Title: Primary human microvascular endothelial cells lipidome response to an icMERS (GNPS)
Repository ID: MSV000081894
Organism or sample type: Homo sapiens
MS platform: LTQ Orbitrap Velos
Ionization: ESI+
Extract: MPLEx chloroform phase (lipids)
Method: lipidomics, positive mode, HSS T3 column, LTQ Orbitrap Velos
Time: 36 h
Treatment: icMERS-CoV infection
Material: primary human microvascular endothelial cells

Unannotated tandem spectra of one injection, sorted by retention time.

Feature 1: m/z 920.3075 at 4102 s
221.084|1.00
225.043|0.86
149.045|0.59
281.051|0.48
299.061|0.38
239.095|0.32
207.032|0.25
147.065|0.14
167.055|0.09
209.011|0.08
355.069|0.08
285.009|0.07
184.073|0.07
295.102|0.06
266.999|0.05
341.017|0.04
359.028|0.03
227.022|0.03
283.031|0.02
265.018|0.02

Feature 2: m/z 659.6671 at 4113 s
641.662|1.00
623.667|0.12
323.277|0.11
365.401|0.10
393.362|0.09
281.217|0.09
603.596|0.09
379.326|0.08
449.430|0.08
309.250|0.08
337.341|0.08
407.332|0.08
351.300|0.08
295.218|0.07
267.216|0.07
519.501|0.07
421.344|0.07
491.456|0.07
435.379|0.07
477.407|0.07
575.652|0.07
505.546|0.07

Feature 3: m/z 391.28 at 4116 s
148.993|1.00
279.133|0.88
113.125|0.28
167.034|0.22
261.072|0.11
373.287|0.06

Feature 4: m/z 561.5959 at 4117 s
543.637|1.00
421.448|0.18
505.556|0.17
165.136|0.16
365.377|0.15
477.560|0.15
463.502|0.14
393.379|0.14
379.422|0.14
449.513|0.13
407.460|0.13
337.398|0.12
491.577|0.12
309.312|0.12
351.378|0.11
123.163|0.10
295.332|0.09
281.258|0.08
179.157|0.08
267.303|0.08
193.184|0.07
525.561|0.06

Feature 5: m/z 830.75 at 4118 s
184.027|1.00
812.911|0.30
689.837|0.17
645.694|0.05
813.832|0.04
772.993|0.03
770.885|0.02
774.840|0.02

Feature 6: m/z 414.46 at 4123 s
338.353|1.00
396.390|0.85
301.318|0.59
386.208|0.57
359.754|0.42
325.750|0.40
302.299|0.20
397.183|0.17
316.333|0.15
343.023|0.14
372.394|0.13
193.094|0.13
371.732|0.11
361.955|0.09
285.763|0.08
354.759|0.08
395.284|0.08
298.001|0.08
272.338|0.07
369.711|0.07
214.129|0.07
271.283|0.06

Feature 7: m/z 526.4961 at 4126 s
526.497|1.00
507.569|0.01
269.303|0.01
297.334|0.01

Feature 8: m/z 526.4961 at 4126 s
526.658|1.00
525.966|0.34

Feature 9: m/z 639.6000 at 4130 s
201.120|1.00
173.084|0.33
621.722|0.17
622.676|0.15
145.130|0.07
219.172|0.07
243.166|0.06
158.145|0.06
261.206|0.04
155.098|0.04
203.209|0.03

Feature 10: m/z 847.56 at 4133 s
491.558|1.00
473.539|0.62
322.118|0.16
830.071|0.12
830.767|0.10
662.794|0.08
828.955|0.07
786.932|0.03
184.170|0.03
591.732|0.02
787.844|0.02

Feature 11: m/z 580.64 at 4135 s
563.640|1.00
300.356|0.76
562.714|0.71
342.394|0.21
296.347|0.18
324.337|0.09
561.681|0.08
328.372|0.06
352.413|0.05
370.417|0.05

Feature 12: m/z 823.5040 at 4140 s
449.410|1.00
431.451|0.45
805.795|0.37
767.756|0.22
339.974|0.13
804.859|0.12
806.493|0.11
765.787|0.06
795.759|0.04
430.770|0.04
183.987|0.04
766.683|0.04
779.983|0.03
763.233|0.03
543.562|0.02
319.390|0.02
781.931|0.02
698.772|0.02
676.843|0.02

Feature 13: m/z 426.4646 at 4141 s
356.419|1.00
339.366|0.88
340.382|0.09
357.157|0.03

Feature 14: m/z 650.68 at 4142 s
650.678|1.00
632.669|0.22
295.299|0.03
323.330|0.03
293.284|0.02
356.387|0.02
328.356|0.02
310.347|0.02
321.315|0.02
537.577|0.01
326.342|0.01
97.100|0.01
338.374|0.01
123.117|0.01
109.101|0.01
95.085|0.01
311.293|0.01
111.117|0.01
312.362|0.01
339.328|0.01
310.309|0.01
267.269|0.01

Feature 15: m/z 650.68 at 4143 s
632.707|1.00
633.643|0.26
615.653|0.07
323.390|0.04
326.353|0.03
356.437|0.03
537.570|0.03
295.299|0.03
614.758|0.03
293.341|0.02
328.377|0.02
590.685|0.02
592.603|0.02

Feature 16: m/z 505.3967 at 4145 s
487.500|1.00
488.471|0.39
393.362|0.11
403.444|0.07
109.147|0.07
151.164|0.06
179.133|0.06
309.273|0.06
137.171|0.06
323.376|0.06
253.200|0.04
125.168|0.04
477.177|0.04
469.488|0.04
365.423|0.04
281.257|0.04
470.397|0.04
486.520|0.04
375.276|0.03
139.157|0.03
265.304|0.03
496.359|0.03

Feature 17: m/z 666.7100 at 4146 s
631.676|1.00
648.692|0.94
649.673|0.78
630.725|0.14
311.304|0.12
613.729|0.12
313.251|0.10
314.349|0.08
605.641|0.06
610.499|0.06
647.766|0.06
592.734|0.05
609.667|0.04
606.671|0.04
356.411|0.03
611.573|0.03
619.729|0.03
632.703|0.03
187.062|0.02
604.777|0.02
595.788|0.02
591.727|0.02

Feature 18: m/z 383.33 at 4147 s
365.296|1.00
327.211|0.26
163.125|0.16
247.294|0.15
157.171|0.15
107.110|0.10
243.244|0.10
145.168|0.08
253.246|0.08
173.215|0.08
257.296|0.08
109.148|0.07
135.143|0.07
355.415|0.06
229.121|0.06
211.219|0.06
271.268|0.06
323.348|0.05
201.127|0.05
239.264|0.05
255.201|0.04
347.230|0.04

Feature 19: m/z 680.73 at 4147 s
680.723|1.00
356.388|0.13
662.716|0.06
352.393|0.06
661.703|0.05
368.387|0.03
353.396|0.02
367.375|0.02
366.372|0.02
382.368|0.01
595.656|0.01
338.376|0.01
644.709|0.01
97.101|0.01
596.665|0.01
357.393|0.01

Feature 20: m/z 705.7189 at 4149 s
687.765|1.00
705.723|0.32
688.701|0.21
669.769|0.10
686.658|0.07
645.738|0.07
184.086|0.05
670.741|0.05
673.824|0.04
677.750|0.03
671.775|0.03
647.747|0.03
659.768|0.03
579.495|0.03
631.586|0.02

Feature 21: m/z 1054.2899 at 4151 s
355.069|1.00
281.050|0.86
221.084|0.85
341.017|0.63
149.045|0.63
299.061|0.61
225.043|0.48
359.028|0.48
285.009|0.41
415.036|0.31
239.094|0.28
147.065|0.19
400.984|0.18
266.998|0.17
344.976|0.17
207.032|0.14
326.965|0.12
429.086|0.10
167.055|0.07
418.993|0.07
209.011|0.05
475.002|0.05

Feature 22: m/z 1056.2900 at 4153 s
221.084|1.00
281.051|0.96
355.069|0.89
149.045|0.80
299.061|0.69
341.017|0.58
225.043|0.56
359.027|0.46
357.068|0.39
356.069|0.37
285.009|0.36
239.094|0.31
282.051|0.25
222.084|0.24
342.017|0.23
415.035|0.23
147.065|0.21
343.013|0.21
283.047|0.21
300.061|0.21
207.032|0.18
360.029|0.17

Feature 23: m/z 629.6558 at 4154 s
611.673|1.00
612.574|0.12
191.143|0.09
571.639|0.09
167.094|0.08
377.183|0.06
572.645|0.05
517.399|0.04
149.093|0.04
177.132|0.04
151.124|0.04
233.269|0.04
205.191|0.03
573.684|0.03
341.283|0.03
503.547|0.03
541.551|0.03
559.651|0.03
601.679|0.03
545.675|0.03
593.545|0.02
165.185|0.02

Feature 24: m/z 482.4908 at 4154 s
451.450|1.00
482.490|0.79
141.127|0.03

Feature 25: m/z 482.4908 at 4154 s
451.476|1.00
452.462|0.05
465.383|0.02

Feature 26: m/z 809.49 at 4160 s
435.433|1.00
791.827|0.64
417.467|0.53
792.605|0.29
790.902|0.28
339.945|0.16
753.698|0.15
781.830|0.14
752.776|0.12
774.888|0.08
555.402|0.08
773.969|0.08
184.054|0.07
527.408|0.07
750.733|0.07
751.853|0.06
749.745|0.05
557.491|0.05
510.475|0.05
625.726|0.04
735.820|0.04
711.729|0.04

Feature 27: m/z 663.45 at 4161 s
607.415|1.00
645.753|0.26
551.403|0.16
644.773|0.10
627.782|0.04
608.037|0.04
550.726|0.03
340.397|0.03

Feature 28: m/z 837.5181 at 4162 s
463.490|1.00
445.500|0.54
820.346|0.18
340.018|0.12
780.836|0.04
781.833|0.03
818.980|0.02

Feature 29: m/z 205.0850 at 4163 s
121.101|1.00
135.117|0.98
205.086|0.79
108.025|0.60

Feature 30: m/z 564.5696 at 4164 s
298.369|1.00
326.394|0.14
308.375|0.04

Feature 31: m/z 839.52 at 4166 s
465.478|1.00
463.488|0.92
464.542|0.58
447.549|0.55
822.244|0.53
445.456|0.47
446.479|0.36
792.674|0.18
339.981|0.13
762.608|0.12
342.032|0.09
820.872|0.07
340.977|0.07
466.084|0.04
654.523|0.04
791.784|0.03
335.406|0.03
779.791|0.03
782.856|0.03
820.113|0.02
781.924|0.02
823.070|0.02

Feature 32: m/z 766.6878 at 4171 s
521.533|1.00
495.516|0.69
467.488|0.39
549.574|0.28
493.531|0.17
749.777|0.12
577.596|0.10
523.544|0.10
509.552|0.05
507.524|0.04
535.536|0.02

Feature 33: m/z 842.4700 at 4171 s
825.783|1.00
521.509|0.58
549.514|0.47
577.556|0.29
597.530|0.22
571.493|0.20
569.515|0.16
825.042|0.16
543.470|0.14
823.929|0.09
807.782|0.07
575.576|0.07
495.467|0.06
259.181|0.05
515.437|0.05
573.582|0.05
625.585|0.04
287.213|0.03
313.287|0.03
657.652|0.03
545.430|0.03
547.557|0.03

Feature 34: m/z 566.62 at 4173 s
548.624|1.00
300.336|0.66
549.648|0.47
299.343|0.26
298.371|0.17
356.419|0.17
296.351|0.13
282.331|0.13
310.375|0.11
370.375|0.10
352.426|0.10

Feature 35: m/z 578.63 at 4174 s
560.612|1.00
294.315|0.77
324.362|0.53
561.618|0.42
200.201|0.32

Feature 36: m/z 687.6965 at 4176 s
669.760|1.00
651.740|0.11
519.576|0.10
603.665|0.10
505.497|0.10
547.572|0.09
533.529|0.09
561.563|0.09
491.481|0.09
477.511|0.09
463.463|0.09
421.442|0.09
435.449|0.08
407.425|0.07
449.467|0.07
393.385|0.07
575.582|0.07
589.654|0.07
379.354|0.06
631.703|0.05
351.349|0.05
629.724|0.05

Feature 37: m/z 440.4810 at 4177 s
328.398|1.00
310.388|0.83
244.230|0.48
311.356|0.41
384.361|0.16
356.325|0.06
254.280|0.05
339.406|0.04
272.290|0.04
282.289|0.03
422.422|0.02

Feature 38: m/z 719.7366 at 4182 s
701.655|1.00
702.711|0.88
683.696|0.20
684.663|0.15
663.698|0.08
659.753|0.07
184.063|0.07
673.815|0.07
578.431|0.06
665.755|0.04
645.853|0.04
685.762|0.04
687.805|0.04
662.745|0.04
661.742|0.04
691.797|0.03
435.440|0.03
564.851|0.03
337.369|0.03
689.750|0.03
589.635|0.03
666.826|0.03

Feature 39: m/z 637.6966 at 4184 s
637.701|1.00
591.625|0.14
259.205|0.08
300.326|0.04
301.328|0.03
581.244|0.03
619.714|0.02
353.396|0.01
324.363|0.01
325.364|0.01
525.182|0.01
357.393|0.01
356.388|0.01
314.860|0.01
287.948|0.01
283.315|0.01
222.813|0.01
498.196|0.01
209.052|0.01
343.377|0.01
95.087|0.01
502.532|0.01

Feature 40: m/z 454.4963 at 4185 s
300.325|1.00
454.497|0.75
282.315|0.65
284.331|0.38
216.232|0.17
283.323|0.08
410.471|0.04

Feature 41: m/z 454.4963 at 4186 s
300.335|1.00
282.330|0.71
284.324|0.42
283.332|0.34
216.236|0.22
410.485|0.08

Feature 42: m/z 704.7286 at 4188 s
686.789|1.00
687.783|0.52
668.833|0.15
669.888|0.06
646.820|0.06
648.688|0.05
672.890|0.05
644.872|0.04
676.974|0.04
184.078|0.03
630.877|0.03
662.857|0.03
674.930|0.03
392.470|0.02
579.404|0.02

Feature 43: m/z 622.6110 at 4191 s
282.343|1.00
604.732|0.27
370.378|0.25
605.703|0.15
591.691|0.14
267.311|0.06
324.365|0.05
298.361|0.05
592.814|0.05

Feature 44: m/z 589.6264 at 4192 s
571.605|1.00
151.089|0.17
435.447|0.15
348.337|0.14
393.357|0.14
505.507|0.14
463.503|0.14
421.445|0.13
477.451|0.11
449.419|0.11
193.177|0.11
519.610|0.11
379.356|0.11
407.348|0.10
491.560|0.09
351.336|0.09
323.398|0.08
165.127|0.08
365.374|0.08
309.367|0.08
337.312|0.08
533.642|0.08

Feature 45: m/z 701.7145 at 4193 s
683.804|1.00
665.857|0.10
643.779|0.08
351.414|0.07
393.468|0.07
449.490|0.07
645.770|0.07
379.361|0.07
491.551|0.07
309.313|0.06
407.443|0.06
463.462|0.06
505.596|0.06
421.451|0.06
435.462|0.06
561.634|0.06
631.678|0.06
655.801|0.06
575.648|0.05
617.724|0.05
281.250|0.05
295.272|0.05

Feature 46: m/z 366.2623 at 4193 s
197.060|1.00
311.160|0.29
282.048|0.25
321.297|0.23
100.088|0.23
249.733|0.22
165.926|0.20

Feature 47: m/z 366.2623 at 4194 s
311.140|1.00
348.367|0.94
349.334|0.81
309.071|0.65
320.344|0.51
331.358|0.37
340.227|0.27
324.377|0.25
310.352|0.23
338.707|0.22
283.247|0.18
226.257|0.18
322.371|0.17
307.278|0.16
306.224|0.13
88.125|0.12
109.076|0.12
170.165|0.11
197.054|0.10
321.281|0.10
235.279|0.09
238.260|0.09

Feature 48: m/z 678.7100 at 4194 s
678.711|1.00
354.372|0.19
660.700|0.18
323.330|0.06
368.388|0.04
340.357|0.01
336.361|0.01
356.388|0.01
565.610|0.01
350.378|0.01
155.118|0.01
352.392|0.01
97.101|0.01
170.141|0.01
366.376|0.01
123.117|0.01
154.122|0.01

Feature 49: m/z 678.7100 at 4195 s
660.869|1.00
661.775|0.94
323.376|0.22
643.755|0.16
368.425|0.13
565.842|0.07
625.783|0.03
659.731|0.03
336.401|0.03
622.822|0.03
324.364|0.02
632.858|0.02
620.787|0.02
642.765|0.02

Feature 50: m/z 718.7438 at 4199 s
701.828|1.00
700.946|0.31
683.850|0.08
662.806|0.04
682.824|0.03
700.034|0.02

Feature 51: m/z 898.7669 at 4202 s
551.518|1.00
467.435|0.61
722.717|0.40
465.449|0.34
881.839|0.31
711.684|0.17
721.701|0.16
483.385|0.15
439.411|0.15
523.542|0.13
880.935|0.12
437.424|0.12
600.582|0.10
579.579|0.09
601.577|0.09
627.604|0.09
864.884|0.08
740.702|0.07
756.647|0.07
549.539|0.07
495.469|0.06
693.685|0.05

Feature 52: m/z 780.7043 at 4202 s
509.458|1.00
535.464|0.50
521.468|0.39
507.455|0.28
537.479|0.23
523.466|0.22
495.457|0.18
549.476|0.15
481.459|0.13
763.710|0.11
563.519|0.10
745.693|0.06
493.430|0.04
762.764|0.03
510.132|0.03
577.502|0.03

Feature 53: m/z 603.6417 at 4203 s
585.683|1.00
586.599|0.27
463.494|0.17
477.534|0.16
547.587|0.16
505.546|0.15
421.483|0.14
449.486|0.14
165.143|0.13
435.501|0.13
393.410|0.13
519.582|0.13
379.358|0.12
533.604|0.12
407.480|0.11
491.484|0.11
351.401|0.11
365.400|0.11
584.949|0.10
151.123|0.09
323.323|0.08
309.332|0.08

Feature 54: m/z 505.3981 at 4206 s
487.522|1.00
379.458|0.09
449.393|0.09
193.221|0.08
488.561|0.07
123.139|0.07
111.114|0.06
253.187|0.06
327.300|0.06
295.230|0.06
486.510|0.05
447.337|0.05
393.470|0.05
127.119|0.04
421.682|0.04
469.884|0.04
283.211|0.04
137.174|0.04
435.486|0.03
403.469|0.03
221.166|0.03
339.411|0.03

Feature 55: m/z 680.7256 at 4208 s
663.717|1.00
201.123|0.68
356.406|0.63
662.760|0.46
173.182|0.18
645.771|0.15
357.384|0.13
323.340|0.13
661.808|0.10
624.765|0.08
158.036|0.07
243.156|0.07
605.685|0.06
627.699|0.06
644.681|0.04
219.124|0.04
338.373|0.04
145.182|0.04

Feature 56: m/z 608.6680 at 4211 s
591.719|1.00
590.958|0.36
370.436|0.35
356.433|0.07
589.916|0.06
153.169|0.05
352.407|0.04
296.342|0.04
139.121|0.03
272.330|0.02

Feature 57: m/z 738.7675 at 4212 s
720.850|1.00
703.852|0.59
721.824|0.38
673.814|0.32
685.795|0.28
675.643|0.25
631.715|0.23
655.890|0.19
647.823|0.17
467.290|0.16
650.842|0.14
680.549|0.14
682.869|0.14
719.748|0.13
687.854|0.13
689.889|0.11
654.874|0.10
465.487|0.07
702.765|0.07
521.529|0.07
633.872|0.07
704.835|0.07

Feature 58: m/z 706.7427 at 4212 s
671.807|1.00
689.820|0.28
688.943|0.18
653.781|0.13
670.920|0.06
622.762|0.05
632.789|0.04
382.428|0.03
613.758|0.02
167.166|0.02

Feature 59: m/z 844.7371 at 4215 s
827.786|1.00
573.501|0.39
575.506|0.37
577.502|0.37
599.497|0.29
827.151|0.28
549.480|0.27
571.495|0.25
521.451|0.25
547.469|0.19
545.461|0.19
809.661|0.18
495.452|0.14
523.486|0.14
601.629|0.08
627.562|0.06
551.523|0.05
517.453|0.04
659.567|0.04
603.560|0.03
825.836|0.03
313.289|0.03

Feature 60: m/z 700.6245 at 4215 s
123.117|1.00
109.101|0.76
143.016|0.65
97.100|0.54
95.085|0.50
219.174|0.50
135.117|0.45
682.691|0.45
121.101|0.39
674.722|0.38
195.781|0.35
504.555|0.31
119.047|0.31
505.905|0.31
124.131|0.30
149.134|0.30
382.209|0.30
96.943|0.30
299.729|0.28
286.177|0.27

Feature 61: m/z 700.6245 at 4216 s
683.695|1.00
682.995|0.15
682.036|0.02

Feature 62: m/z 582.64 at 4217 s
564.073|1.00
325.857|0.11
297.928|0.07
353.892|0.07
296.795|0.05
324.734|0.04
268.966|0.03
352.700|0.02
270.051|0.02

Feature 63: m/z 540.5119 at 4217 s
494.603|1.00
